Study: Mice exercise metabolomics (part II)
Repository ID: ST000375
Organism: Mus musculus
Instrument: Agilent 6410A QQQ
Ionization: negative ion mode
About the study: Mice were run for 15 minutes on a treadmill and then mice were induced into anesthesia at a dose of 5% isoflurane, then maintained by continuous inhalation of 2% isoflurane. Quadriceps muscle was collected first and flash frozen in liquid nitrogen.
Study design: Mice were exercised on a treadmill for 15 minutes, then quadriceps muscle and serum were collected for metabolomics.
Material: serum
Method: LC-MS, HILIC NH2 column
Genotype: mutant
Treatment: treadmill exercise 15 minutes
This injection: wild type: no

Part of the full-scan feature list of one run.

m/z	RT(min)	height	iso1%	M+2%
1187.749	9.62	1.6e3	57	-
997.015	9.62	1.3e3	-	-
341.034	9.62	8.0e2	-	-
285.100	9.64	1.8e3	-	-
544.269	9.64	1.1e3	-	-
522.286	9.64	8.8e2	-	-
702.195	9.64	7.9e2	-	-
129.093	9.64	7.8e2	-	-
283.085	9.65	3.2e3	-	-
210.932	9.65	2.1e3	-	-
312.908	9.65	1.6e3	-	-
334.150	9.65	1.5e3	-	-
232.924	9.65	1.5e3	-	-
162.839	9.65	1.3e3	-	-
154.947	9.65	1.2e3	-	-
173.090	9.65	1.1e3	-	-
297.141	9.67	2.0e3	-	-
330.920	9.67	1.4e3	-	-
130.064	9.67	1.3e3	-	-
180.991	9.67	7.7e2	-	-
258.921	9.69	2.8e3	25	-
701.190	9.69	2.4e3	-	-
88.041	9.69	1.3e3	-	-
213.055	9.69	1.0e3	-	-
198.955	9.69	9.0e2	-	-
257.923	9.69	8.9e2	-	-
262.060	9.69	8.1e2	-	-
201.057	9.70	2.3e3	-	-
300.041	9.70	2.1e3	-	-
217.119	9.70	1.7e3	-	-
388.134	9.70	1.1e3	-	-
332.915	9.70	8.6e2	-	-
278.114	9.72	1.4e3	-	-
323.101	9.72	1.3e3	-	-
137.037	9.72	1.1e3	-	-
205.018	9.74	1.7e3	-	-
126.004	9.74	1.6e3	-	-
216.070	9.74	9.3e2	-	-
308.086	9.75	1.5e3	-	-
413.057	9.75	1.2e3	-	-
143.108	9.75	1.1e3	-	-
405.069	9.77	3.3e3	28	-
419.087	9.77	3.0e3	-	-
252.968	9.77	7.9e2	-	-
419.085	9.79	2.5e3	-	-
192.999	9.79	2.3e3	-	-
287.992	9.79	1.5e3	-	-
269.979	9.80	2.0e3	-	-
195.811	9.82	2.4e3	-	-
212.021	9.84	2.1e3	-	-
92.929	9.85	1.1e3	-	-
280.982	9.85	9.7e2	-	-
130.992	9.87	1.2e3	-	-
301.096	9.90	1.8e3	-	-
111.008	9.90	9.3e2	-	-
197.808	9.92	2.7e3	-	-
116.025	9.92	1.2e3	-	-
315.109	9.94	9.1e2	-	-
202.045	9.95	1.5e3	-	-
371.007	9.95	1.1e3	-	-
373.003	9.95	9.3e2	-	-
188.170	9.95	9.3e2	-	-
444.072	9.95	8.1e2	-	-
476.153	9.97	1.4e3	-	-
412.989	9.97	9.0e2	-	-
433.120	10.00	1.6e3	-	-
387.116	10.00	1.0e3	-	-
217.012	10.02	1.5e3	-	-
111.005	10.04	8.8e2	-	-
275.093	10.05	2.8e3	-	-
364.130	10.05	2.0e3	-	-
648.215	10.05	1.9e3	-	-
301.098	10.05	1.3e3	-	-
171.027	10.07	3.3e3	-	-
780.300	10.07	2.7e3	39	16
178.098	10.07	2.3e3	-	-
577.151	10.07	1.2e3	-	-
277.092	10.07	1.1e3	-	-
409.091	10.07	8.0e2	-	-
367.103	10.09	1.4e3	-	-
649.218	10.10	8.2e2	-	-
1041.402	10.12	2.9e3	44	26
781.299	10.12	1.3e3	33	-
167.015	10.12	9.9e2	-	-
910.319	10.14	1.1e3	-	-
906.339	10.14	8.3e2	37	-
279.070	10.14	8.0e2	-	-
169.081	10.15	2.5e3	17	-
217.053	10.15	9.7e2	-	-
837.255	10.17	1.4e3	-	-
504.233	10.17	1.1e3	-	-
307.104	10.17	1.0e3	-	-
1099.361	10.17	7.8e2	53	51
373.109	10.17	7.7e2	-	-
151.051	10.19	2.0e3	-	-
905.337	10.19	2.0e3	-	-
277.088	10.19	1.1e3	-	-
258.081	10.19	1.1e3	-	-
1083.386	10.20	2.3e3	53	49
171.140	10.20	1.1e3	-	-
321.052	10.20	1.1e3	-	-
523.201	10.20	9.3e2	-	-
323.098	10.22	3.4e3	-	-
665.213	10.22	1.0e3	-	-
129.092	10.22	8.9e2	-	-
575.152	10.24	2.6e3	-	-
160.062	10.24	2.6e3	-	-
823.282	10.24	2.3e3	37	-
822.285	10.24	2.2e3	-	-
324.097	10.24	1.2e3	-	-
227.202	10.24	1.1e3	-	-
633.108	10.24	9.2e2	-	-
409.086	10.24	7.8e2	-	-
879.241	10.25	1.7e3	-	-
881.236	10.25	1.4e3	35	32
301.090	10.25	1.2e3	-	-
129.019	10.25	8.3e2	-	-
201.051	10.27	1.8e3	-	-
230.988	10.27	9.8e2	-	-
635.107	10.27	7.9e2	-	-
319.057	10.29	3.1e3	-	-
619.135	10.30	3.6e3	22	25
675.094	10.30	1.7e3	-	-
620.133	10.30	9.1e2	-	-
285.101	10.32	1.5e3	-	-
332.103	10.32	1.1e3	-	-
199.172	10.32	9.8e2	-	-
316.117	10.32	9.7e2	-	-
735.050	10.32	8.9e2	-	-
373.005	10.32	8.7e2	-	-
146.084	10.35	2.8e3	-	-
677.093	10.35	1.8e3	-	-
268.087	10.35	1.6e3	-	-
416.988	10.35	1.2e3	-	-
276.065	10.35	1.1e3	-	-
438.163	10.35	7.9e2	-	-
412.991	10.37	3.1e3	14	95
377.015	10.37	1.5e3	-	-
143.109	10.37	1.4e3	-	-
115.077	10.37	1.3e3	-	-
503.233	10.37	1.1e3	-	-
358.033	10.37	1.1e3	-	-
208.071	10.37	9.3e2	-	-
474.948	10.37	9.2e2	-	-
88.042	10.37	8.5e2	-	-
458.227	10.39	3.1e3	27	-
199.805	10.39	1.5e3	-	-
356.035	10.39	1.4e3	-	-
193.006	10.39	9.4e2	-	-
212.023	10.39	8.2e2	-	-
256.080	10.40	1.9e3	-	-
256.237	10.40	1.1e3	-	-
322.079	10.40	1.1e3	-	-
436.971	10.40	9.1e2	-	-
434.974	10.40	9.0e2	-	-
145.061	10.42	1.2e3	-	-
297.230	10.42	9.4e2	-	-
405.070	10.44	9.4e2	-	-
136.893	10.44	8.3e2	-	-
383.115	10.45	2.6e3	21	-
470.949	10.45	1.5e3	-	-
130.995	10.45	1.0e3	-	-
194.990	10.45	8.1e2	-	-
270.976	10.47	1.8e3	20	-
205.016	10.47	1.4e3	-	-
416.995	10.47	1.4e3	-	-
298.987	10.47	1.2e3	-	-
301.094	10.47	1.0e3	-	-
419.088	10.47	9.0e2	-	-
430.966	10.47	7.9e2	-	-
280.985	10.49	8.9e2	-	-
413.080	10.49	8.8e2	-	-
248.046	10.50	7.9e2	-	-
208.941	10.52	1.0e3	-	-
136.891	10.52	1.0e3	-	-
185.996	10.52	8.4e2	-	-
181.966	10.52	8.4e2	-	-
472.947	10.54	1.5e3	-	-
359.036	10.54	1.3e3	-	-
379.012	10.54	1.2e3	-	-
129.036	10.54	9.9e2	-	-
241.214	10.54	7.7e2	-	-
434.971	10.55	9.4e2	-	-
112.052	10.55	8.0e2	-	-
216.098	10.57	2.5e3	-	-
288.987	10.57	1.2e3	-	-
171.137	10.57	1.1e3	-	-
1040.038	10.57	9.4e2	-	-
248.043	10.57	8.6e2	-	-
173.026	10.59	1.1e3	-	-
181.024	10.60	2.4e3	-	-
274.055	10.60	2.0e3	-	-
130.993	10.60	1.0e3	-	-
227.205	10.60	8.7e2	-	-
176.046	10.62	1.3e3	-	-
160.843	10.64	1.5e3	-	-
208.072	10.64	9.5e2	-	-
270.797	10.64	8.9e2	-	-
119.035	10.65	3.1e3	-	-
345.090	10.65	1.1e3	-	-
